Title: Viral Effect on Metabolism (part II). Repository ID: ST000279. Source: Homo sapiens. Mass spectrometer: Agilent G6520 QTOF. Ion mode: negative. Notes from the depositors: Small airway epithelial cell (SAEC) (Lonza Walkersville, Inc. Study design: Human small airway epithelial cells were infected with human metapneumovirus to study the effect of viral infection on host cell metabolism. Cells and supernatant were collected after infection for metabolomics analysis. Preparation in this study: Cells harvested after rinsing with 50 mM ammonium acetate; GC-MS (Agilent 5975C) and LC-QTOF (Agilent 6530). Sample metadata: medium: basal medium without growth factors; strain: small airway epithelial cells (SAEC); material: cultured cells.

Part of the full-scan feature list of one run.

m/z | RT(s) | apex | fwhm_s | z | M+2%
230.991 | 97 | 3.3e3 | 43 | - | -
219.175 | 102 | 6.1e3 | 5 | - | -
844.598 | 104 | 5.5e3 | 35 | - | -
313.078 | 104 | 4.3e3 | 9 | 1 | -
223.028 | 104 | 3.8e3 | 10 | - | -
235.181 | 104 | 3.7e3 | 8 | - | -
165.039 | 104 | 3.7e3 | 10 | - | -
816.571 | 105 | 9.6e3 | 36 | - | -
788.542 | 105 | 5.8e3 | 31 | 1 | -
793.543 | 106 | 7.3e3 | 28 | - | -
607.383 | 107 | 8.7e3 | 10 | 1 | -
766.524 | 107 | 5.3e3 | 24 | 1 | -
448.264 | 107 | 4.7e3 | 10 | - | -
755.458 | 107 | 4.1e3 | 8 | 1 | -
502.254 | 107 | 3.6e3 | 9 | - | -
764.528 | 108 | 9.8e3 | 20 | - | -
761.571 | 108 | 7.3e3 | 9 | - | -
432.264 | 108 | 4.5e3 | 10 | - | -
202.054 | 108 | 4.0e3 | 10 | - | -
414.253 | 108 | 3.6e3 | 14 | - | -
473.283 | 108 | 3.6e3 | 13 | - | -
763.560 | 109 | 1.1e4 | 7 | - | -
762.539 | 109 | 6.2e3 | 24 | - | -
249.030 | 109 | 5.4e3 | 9 | - | -
475.300 | 109 | 3.5e3 | 16 | - | -
449.290 | 109 | 3.3e3 | 18 | - | -
447.275 | 110 | 4.2e3 | 21 | - | -
582.365 | 110 | 3.7e3 | 21 | - | -
792.541 | 111 | 1.6e4 | 29 | - | -
121.030 | 111 | 4.4e3 | 17 | - | -
275.220 | 111 | 4.1e3 | 13 | - | -
821.573 | 112 | 5.1e3 | 27 | - | -
581.367 | 113 | 7.2e3 | 22 | - | -
461.288 | 113 | 3.6e3 | 23 | - | -
734.532 | 113 | 3.4e3 | 13 | - | -
416.269 | 114 | 7.0e3 | 20 | - | -
572.479 | 114 | 6.2e3 | 15 | 1 | -
574.487 | 115 | 4.0e3 | 15 | 1 | 25
390.252 | 115 | 3.4e3 | 22 | - | -
433.295 | 116 | 1.3e4 | 22 | - | -
122.968 | 116 | 4.1e3 | 22 | - | -
407.280 | 117 | 6.7e3 | 19 | 1 | -
459.309 | 117 | 4.0e3 | 24 | - | -
538.517 | 120 | 4.0e3 | 22 | - | -
223.028 | 124 | 8.6e3 | 15 | 1 | 16
239.060 | 125 | 1.1e4 | 14 | 1 | 13
313.078 | 125 | 8.7e3 | 14 | 1 | 25
536.503 | 125 | 8.5e3 | 22 | 1 | -
165.040 | 126 | 8.9e3 | 13 | - | -
336.326 | 129 | 1.1e4 | 14 | 1 | -
205.159 | 129 | 7.7e3 | 16 | 1 | -
315.288 | 129 | 5.9e3 | 14 | 1 | -
166.049 | 130 | 3.9e3 | 17 | - | -
219.175 | 132 | 3.3e4 | 14 | 1 | -
343.169 | 132 | 4.8e3 | 16 | 1 | -
445.188 | 133 | 4.8e3 | 15 | - | -
148.040 | 133 | 3.8e3 | 15 | - | -
215.033 | 138 | 1.4e4 | 8 | 1 | 38
247.048 | 138 | 5.2e3 | 6 | - | -
172.957 | 139 | 2.6e4 | 7 | - | -
154.947 | 139 | 1.9e4 | 8 | - | -
186.973 | 139 | 5.4e3 | 7 | - | -
237.091 | 140 | 1.3e4 | 8 | 1 | -
136.936 | 140 | 5.6e3 | 7 | - | -
285.046 | 140 | 5.0e3 | 8 | - | -
253.020 | 140 | 4.0e3 | 8 | - | -
173.957 | 140 | 3.5e3 | 7 | - | -
265.147 | 141 | 4.0e3 | 6 | - | -
116.928 | 141 | 3.8e3 | 10 | - | -
119.036 | 142 | 1.4e5 | 11 | - | -
966.997 | 142 | 1.0e5 | 11 | 1 | 3
982.991 | 142 | 8.7e4 | 9 | 1 | 4
966.001 | 142 | 4.3e4 | 11 | - | -
940.001 | 142 | 2.2e4 | 8 | 1 | -
996.011 | 142 | 1.6e4 | 13 | 1 | 6
125.007 | 142 | 1.2e4 | 8 | 1 | 14
955.972 | 142 | 1.2e4 | 10 | 1 | 34
311.168 | 142 | 4.0e3 | 10 | - | -
325.184 | 142 | 3.7e3 | 11 | - | -
792.540 | 143 | 4.2e4 | 4 | 1 | 34
820.570 | 143 | 3.6e4 | 4 | 1 | 17
846.590 | 143 | 1.9e4 | 4 | 1 | 27
778.565 | 143 | 1.8e4 | 5 | 1 | 45
766.529 | 143 | 1.5e4 | 5 | - | -
806.589 | 143 | 1.0e4 | 4 | 1 | -
804.589 | 143 | 7.5e3 | 6 | 1 | -
671.466 | 143 | 6.0e3 | 4 | - | -
758.567 | 143 | 4.0e3 | 4 | - | -
763.565 | 144 | 3.0e4 | 5 | - | -
790.550 | 144 | 2.7e4 | 5 | - | -
816.572 | 144 | 1.8e4 | 4 | 1 | -
844.596 | 144 | 1.2e4 | 6 | 1 | -
765.557 | 144 | 1.2e4 | 5 | - | -
776.572 | 144 | 1.0e4 | 5 | - | -
616.469 | 144 | 9.2e3 | 5 | 1 | -
788.543 | 144 | 7.3e3 | 6 | 1 | -
737.534 | 144 | 5.0e3 | 11 | - | -
759.566 | 144 | 4.5e3 | 6 | - | -
736.522 | 144 | 4.0e3 | 6 | - | -
842.585 | 144 | 3.4e3 | 5 | 1 | -
233.154 | 145 | 2.9e4 | 4 | - | -
235.181 | 145 | 2.4e4 | 4 | - | -
761.577 | 145 | 2.2e4 | 6 | - | -
264.160 | 145 | 2.0e4 | 5 | - | -
554.340 | 145 | 5.5e3 | 5 | - | -
482.326 | 145 | 5.3e3 | 4 | - | -
556.324 | 145 | 4.5e3 | 5 | - | -
253.076 | 146 | 5.0e3 | 12 | - | -
750.544 | 148 | 6.3e3 | 11 | 1 | -
748.529 | 148 | 5.8e3 | 9 | 1 | -
134.047 | 148 | 5.3e3 | 9 | - | -
752.555 | 148 | 5.1e3 | 7 | 1 | 22
742.537 | 149 | 1.8e4 | 9 | 1 | 25
724.527 | 149 | 1.3e4 | 8 | 1 | -
722.512 | 149 | 9.5e3 | 8 | 1 | -
726.541 | 149 | 8.7e3 | 10 | 1 | -
740.521 | 150 | 8.0e3 | 9 | 1 | -
712.491 | 150 | 4.0e3 | 9 | 1 | -
700.526 | 151 | 2.5e4 | 11 | 1 | 14
714.506 | 151 | 2.4e4 | 9 | 1 | -
698.511 | 151 | 1.3e4 | 10 | 1 | -
716.521 | 151 | 1.3e4 | 10 | 1 | 11
696.495 | 151 | 5.5e3 | 8 | 1 | -
672.495 | 153 | 1.7e4 | 10 | 1 | 15
688.490 | 153 | 1.1e4 | 9 | 1 | 13
686.475 | 153 | 9.4e3 | 8 | 1 | -
660.458 | 154 | 3.3e3 | 8 | 1 | -
247.052 | 156 | 6.3e3 | 4 | - | -
844.944 | 156 | 3.9e3 | 9 | - | -
794.949 | 157 | 4.3e3 | 12 | 1 | -
744.952 | 160 | 3.5e3 | 28 | 1 | -
388.153 | 162 | 7.4e3 | 7 | 1 | -
489.276 | 166 | 3.4e3 | 11 | - | -
506.287 | 167 | 4.4e3 | 7 | - | -
799.547 | 168 | 2.4e4 | 8 | 1 | 27
797.532 | 168 | 2.4e4 | 8 | 1 | -
795.516 | 168 | 1.3e4 | 8 | 1 | -
793.504 | 168 | 3.7e3 | 9 | 1 | -
773.532 | 169 | 1.0e5 | 8 | 1 | 18
771.517 | 169 | 5.5e4 | 8 | 1 | -
769.501 | 170 | 1.5e4 | 8 | 1 | -
767.487 | 170 | 3.8e3 | 9 | 1 | -
745.501 | 171 | 6.3e4 | 9 | 1 | -
747.516 | 171 | 3.9e4 | 17 | 1 | 14
743.486 | 171 | 2.1e4 | 9 | 1 | -
330.979 | 171 | 3.6e3 | 44 | - | -
719.485 | 173 | 1.7e4 | 9 | 1 | -
473.281 | 173 | 4.3e3 | 8 | - | -
717.470 | 174 | 1.1e4 | 9 | 1 | -
530.322 | 174 | 4.4e3 | 9 | 1 | 21
464.312 | 175 | 1.8e4 | 10 | - | -
421.225 | 176 | 1.4e5 | 8 | 1 | 8
280.983 | 176 | 3.8e3 | 79 | - | -
465.304 | 179 | 3.2e4 | 9 | 1 | 11
462.297 | 179 | 1.4e4 | 11 | 1 | -
480.307 | 179 | 1.3e4 | 12 | 1 | 6
502.291 | 179 | 8.3e3 | 11 | 1 | -
436.282 | 181 | 3.3e4 | 11 | 1 | 10
478.292 | 181 | 3.1e4 | 11 | 1 | -
500.275 | 182 | 5.9e3 | 11 | 1 | -
293.178 | 183 | 6.3e3 | 10 | 1 | -
476.277 | 183 | 4.6e3 | 11 | - | -
353.199 | 183 | 3.7e3 | 8 | - | -
215.033 | 185 | 5.3e4 | 87 | 1 | 36
309.174 | 185 | 3.8e3 | 7 | - | -
452.276 | 186 | 5.8e3 | 14 | 1 | -
450.261 | 187 | 9.8e3 | 13 | 1 | -
339.199 | 189 | 4.6e3 | 10 | 1 | -
265.148 | 190 | 1.3e4 | 9 | 1 | 7
250.144 | 192 | 1.0e4 | 8 | 1 | -
325.184 | 194 | 1.2e4 | 11 | 1 | 10
982.992 | 197 | 1.8e5 | 4 | 1 | 4
966.997 | 197 | 1.3e5 | 4 | 1 | 3
805.985 | 197 | 8.1e4 | 4 | 1 | 2
966.000 | 197 | 6.2e4 | 4 | - | -
1033.988 | 197 | 5.0e4 | 4 | 1 | -
1040.038 | 197 | 5.0e4 | 4 | 1 | 6
996.011 | 197 | 3.6e4 | 4 | 1 | -
955.973 | 197 | 3.5e4 | 4 | 1 | 34
1176.234 | 197 | 3.1e4 | 4 | 1 | -
120.038 | 197 | 1.5e4 | 4 | - | -
311.168 | 197 | 1.3e4 | 10 | 1 | 9
940.001 | 197 | 1.1e4 | 4 | - | -
253.216 | 197 | 1.0e4 | 4 | 1 | -
281.248 | 197 | 1.0e4 | 4 | - | -
261.059 | 197 | 5.8e3 | 6 | - | -
137.027 | 197 | 4.7e3 | 5 | - | -
230.987 | 197 | 4.6e3 | 64 | - | -
341.268 | 197 | 4.2e3 | 10 | 1 | -
882.995 | 197 | 4.0e3 | 4 | - | -
727.994 | 197 | 3.7e3 | 9 | - | -
180.991 | 198 | 3.4e3 | 69 | - | -
248.973 | 199 | 1.8e4 | 87 | - | -
297.152 | 203 | 4.5e3 | 10 | - | -
311.295 | 207 | 4.6e3 | 11 | 1 | -
130.992 | 208 | 3.4e3 | 75 | - | -
309.279 | 211 | 4.1e3 | 13 | - | -
887.564 | 212 | 7.9e4 | 14 | 1 | -
885.548 | 213 | 3.6e4 | 13 | 1 | -
209.080 | 213 | 6.2e3 | 9 | 1 | -
249.021 | 214 | 1.5e4 | 11 | 1 | 8
134.047 | 215 | 2.7e5 | 24 | 1 | -
883.532 | 215 | 6.7e3 | 14 | 1 | -
307.263 | 216 | 5.4e3 | 11 | 1 | -
283.264 | 217 | 1.1e6 | 12 | 1 | 2
463.325 | 217 | 1.9e4 | 12 | 1 | 8
379.251 | 217 | 8.8e3 | 11 | 1 | 17
845.552 | 217 | 5.0e3 | 15 | 1 | -
305.248 | 217 | 5.0e3 | 12 | 1 | -
212.088 | 217 | 4.3e3 | 22 | - | -
365.265 | 217 | 4.2e3 | 15 | 1 | -
509.343 | 217 | 3.9e3 | 13 | - | -
495.334 | 217 | 3.7e3 | 11 | 1 | -
859.533 | 218 | 4.3e4 | 14 | 1 | -
847.565 | 218 | 3.3e3 | 14 | 1 | 26
861.548 | 219 | 6.0e4 | 14 | 1 | -
328.230 | 219 | 5.5e3 | 12 | - | -
857.517 | 220 | 1.0e4 | 14 | 1 | -
508.294 | 220 | 5.5e3 | 10 | - | -
85.030 | 220 | 4.3e3 | 67 | - | -
130.087 | 221 | 2.2e5 | 34 | - | -
413.127 | 221 | 4.1e3 | 72 | - | -
281.248 | 222 | 8.3e4 | 13 | 1 | -
835.532 | 223 | 5.2e4 | 14 | 1 | 13
311.156 | 223 | 5.9e3 | 31 | 1 | -
821.550 | 223 | 3.4e3 | 15 | 1 | 21
833.517 | 224 | 4.9e4 | 14 | 1 | -
131.090 | 224 | 1.6e4 | 34 | - | -
399.113 | 224 | 1.6e4 | 66 | - | -
269.248 | 224 | 1.1e4 | 12 | 1 | -
71.014 | 224 | 5.3e3 | 71 | - | -
310.149 | 225 | 3.6e4 | 28 | - | -
166.051 | 225 | 1.2e4 | 9 | 1 | -
831.501 | 225 | 7.7e3 | 15 | 1 | -
59.014 | 226 | 1.6e4 | 80 | - | -
279.232 | 226 | 1.2e4 | 12 | 1 | -
283.029 | 226 | 5.1e3 | 64 | - | -
398.117 | 226 | 4.3e3 | 60 | - | -
793.522 | 226 | 3.6e3 | 14 | 1 | -
367.105 | 227 | 1.8e5 | 55 | 1 | 4
400.116 | 227 | 4.0e3 | 62 | 1 | -
366.108 | 228 | 4.0e4 | 55 | - | -
807.501 | 228 | 3.0e4 | 13 | 1 | 18
113.024 | 228 | 1.6e4 | 69 | 1 | -
547.167 | 228 | 8.4e3 | 33 | 1 | -
255.233 | 229 | 9.0e5 | 11 | 1 | 2
805.486 | 229 | 7.8e3 | 13 | 1 | -
351.220 | 229 | 6.7e3 | 12 | - | -
89.025 | 230 | 2.8e4 | 38 | 1 | -
435.294 | 230 | 1.1e4 | 11 | 1 | 8
481.318 | 231 | 7.3e3 | 11 | 1 | 13
101.024 | 231 | 5.9e3 | 62 | - | -
449.291 | 231 | 3.7e3 | 11 | 1 | 17
467.302 | 231 | 3.6e3 | 13 | 1 | -
143.035 | 232 | 6.7e3 | 31 | 1 | -
131.034 | 232 | 3.8e3 | 34 | - | -
184.058 | 232 | 3.5e3 | 16 | - | -
179.056 | 233 | 1.2e5 | 28 | 1 | 2
253.217 | 233 | 3.8e4 | 12 | 1 | -
198.075 | 233 | 1.1e4 | 55 | 1 | -
535.303 | 233 | 4.8e3 | 12 | 1 | -
297.243 | 234 | 2.3e4 | 15 | 1 | -
161.045 | 234 | 1.2e4 | 24 | 1 | -
210.074 | 234 | 6.7e3 | 17 | - | -
296.135 | 235 | 1.8e5 | 17 | 1 | 3
533.286 | 235 | 3.5e3 | 15 | - | -
241.217 | 236 | 1.4e4 | 14 | 1 | -
269.147 | 236 | 6.9e3 | 21 | 1 | -
509.287 | 240 | 2.9e4 | 14 | 1 | -
507.272 | 243 | 5.3e3 | 16 | 1 | -
227.201 | 244 | 4.3e4 | 13 | 1 | 2
118.076 | 244 | 1.3e4 | 45 | - | -
483.271 | 245 | 3.8e3 | 14 | 1 | -
256.135 | 248 | 6.4e3 | 42 | - | -
269.213 | 250 | 1.1e4 | 17 | 1 | -
225.186 | 251 | 6.0e3 | 15 | 1 | -
481.257 | 252 | 6.2e3 | 14 | 1 | -
213.186 | 253 | 3.5e3 | 16 | - | -
299.259 | 255 | 1.3e4 | 16 | 1 | -
346.129 | 256 | 3.6e3 | 38 | - | -
314.104 | 258 | 6.9e3 | 45 | 1 | -
336.250 | 258 | 6.6e3 | 38 | - | -
209.069 | 258 | 4.5e3 | 72 | - | -
295.125 | 258 | 3.5e3 | 38 | - | -
342.158 | 259 | 3.2e4 | 45 | 1 | -
271.105 | 259 | 1.6e4 | 42 | - | -
156.064 | 259 | 1.3e4 | 43 | 1 | -
310.133 | 259 | 5.3e3 | 24 | - | -
116.072 | 261 | 2.1e6 | 44 | 1 | -
328.143 | 261 | 5.9e4 | 37 | 1 | 7
152.042 | 261 | 3.7e3 | 30 | - | -
199.170 | 262 | 1.4e4 | 15 | 1 | -
253.020 | 262 | 3.3e3 | 121 | - | -
255.133 | 264 | 5.1e4 | 41 | - | -
193.054 | 264 | 1.2e4 | 326 | - | -
244.137 | 265 | 1.3e4 | 13 | 1 | 8
318.118 | 265 | 4.3e3 | 42 | - | -
247.045 | 267 | 1.5e4 | 96 | - | -
249.032 | 268 | 6.7e3 | 90 | - | -
234.042 | 268 | 6.5e3 | 41 | - | -
211.065 | 268 | 3.7e3 | 71 | - | -
176.045 | 269 | 1.8e4 | 292 | - | -
271.227 | 271 | 4.6e3 | 16 | 1 | -
175.043 | 273 | 1.4e5 | 293 | - | -
185.154 | 274 | 3.3e3 | 17 | 1 | -
207.069 | 275 | 8.6e4 | 339 | 1 | -
285.046 | 277 | 4.4e3 | 70 | - | -
253.074 | 278 | 4.1e3 | 123 | - | -
341.108 | 280 | 3.6e3 | 46 | - | -
171.139 | 283 | 1.1e4 | 19 | 1 | -
217.024 | 283 | 3.8e3 | 18 | - | -
253.122 | 285 | 1.8e4 | 15 | 1 | -
201.038 | 285 | 8.3e3 | 30 | - | -
239.077 | 286 | 1.0e4 | 31 | - | -
177.042 | 287 | 7.5e3 | 273 | - | -
157.123 | 295 | 5.0e4 | 18 | 1 | -
147.045 | 295 | 3.7e3 | 21 | - | -
164.072 | 296 | 5.3e4 | 21 | 1 | -
114.056 | 296 | 4.0e4 | 43 | - | -
1151.706 | 296 | 1.2e4 | 19 | 1 | 40
285.100 | 298 | 1.5e4 | 382 | - | -
253.074 | 299 | 3.7e3 | 233 | - | -
138.020 | 300 | 1.1e4 | 11 | - | -
209.072 | 300 | 3.6e3 | 14 | - | -
230.988 | 301 | 4.0e3 | 264 | - | -
129.056 | 302 | 1.3e4 | 24 | - | -
204.085 | 303 | 1.6e4 | 22 | - | -
143.107 | 304 | 5.3e3 | 32 | - | -
415.153 | 304 | 4.7e3 | 24 | 1 | -
148.044 | 305 | 2.3e4 | 27 | - | -
241.038 | 305 | 4.2e3 | 26 | - | -
203.082 | 306 | 1.2e5 | 22 | - | -
599.319 | 306 | 2.2e4 | 22 | 1 | 9
225.067 | 306 | 1.2e4 | 22 | 1 | -
429.163 | 308 | 4.2e3 | 20 | 1 | -
621.303 | 310 | 4.5e3 | 24 | 1 | -
597.303 | 312 | 4.2e3 | 26 | 1 | -
127.051 | 313 | 4.0e3 | 64 | - | -
129.090 | 313 | 3.2e3 | 48 | - | -
187.134 | 317 | 5.1e3 | 37 | - | -
814.557 | 318 | 6.6e3 | 17 | 1 | 28
812.543 | 319 | 1.3e4 | 18 | 1 | -
810.526 | 323 | 7.7e3 | 20 | 1 | -
788.542 | 327 | 4.3e4 | 20 | 1 | 14
808.509 | 328 | 3.8e3 | 24 | 1 | -
786.527 | 330 | 3.8e4 | 21 | 1 | -
784.511 | 330 | 6.3e3 | 22 | 1 | -
271.084 | 331 | 3.5e3 | 198 | - | -
760.512 | 338 | 4.5e4 | 23 | 1 | 13
782.493 | 339 | 4.4e3 | 24 | 1 | -
758.496 | 343 | 1.8e4 | 21 | 1 | -
61.989 | 347 | 5.3e3 | 52 | - | -
732.480 | 355 | 1.1e4 | 25 | 1 | 18
135.031 | 357 | 3.8e3 | 28 | - | -
249.026 | 362 | 5.3e3 | 31 | - | -
154.947 | 380 | 6.0e3 | 203 | - | -
248.972 | 381 | 1.5e4 | 293 | 1 | -
164.035 | 383 | 4.8e3 | 30 | - | -
267.075 | 395 | 6.6e3 | 44 | 1 | -
285.045 | 411 | 3.9e3 | 135 | - | -
233.045 | 412 | 9.0e3 | 191 | - | -
202.051 | 414 | 3.8e3 | 55 | - | -
249.030 | 417 | 7.3e3 | 76 | - | -
180.066 | 420 | 1.6e4 | 51 | - | -
274.054 | 423 | 3.6e3 | 201 | - | -
118.051 | 440 | 1.3e4 | 65 | - | -
286.101 | 442 | 4.5e3 | 82 | - | -
343.093 | 443 | 6.0e3 | 50 | - | -
167.043 | 447 | 3.1e4 | 56 | 1 | -
183.017 | 448 | 7.8e3 | 54 | - | -
124.007 | 448 | 6.1e3 | 55 | - | -
351.070 | 450 | 4.1e3 | 42 | 1 | -
357.132 | 458 | 1.5e4 | 45 | - | -
497.136 | 458 | 9.9e3 | 36 | - | -
482.167 | 458 | 3.7e3 | 37 | - | -
145.062 | 461 | 9.1e5 | 72 | 1 | 1
481.162 | 461 | 1.8e4 | 37 | - | -
649.214 | 461 | 4.5e3 | 35 | - | -
127.051 | 462 | 8.0e4 | 71 | - | -
109.040 | 462 | 7.4e3 | 72 | 1 | -
329.086 | 463 | 2.9e4 | 39 | - | -
313.112 | 464 | 1.2e5 | 41 | - | -
665.187 | 464 | 3.8e3 | 34 | - | -
331.086 | 464 | 3.3e3 | 36 | - | -
128.037 | 466 | 2.6e4 | 71 | - | -
314.115 | 467 | 1.6e4 | 42 | 1 | -
330.094 | 467 | 4.2e3 | 39 | - | -
358.135 | 472 | 3.3e3 | 49 | - | -
335.094 | 475 | 7.7e3 | 46 | - | -
121.029 | 475 | 5.8e3 | 67 | - | -
387.044 | 489 | 3.7e3 | 36 | - | -
218.994 | 494 | 5.0e3 | 35 | - | -
371.070 | 504 | 8.7e3 | 39 | - | -
227.065 | 504 | 7.1e3 | 74 | - | -
203.020 | 505 | 4.9e4 | 39 | - | -
431.023 | 506 | 3.9e3 | 20 | - | -
205.018 | 507 | 1.7e4 | 37 | 1 | -
373.068 | 508 | 3.4e3 | 39 | - | -
429.028 | 509 | 4.9e3 | 32 | 1 | -
204.023 | 512 | 3.6e3 | 37 | - | -
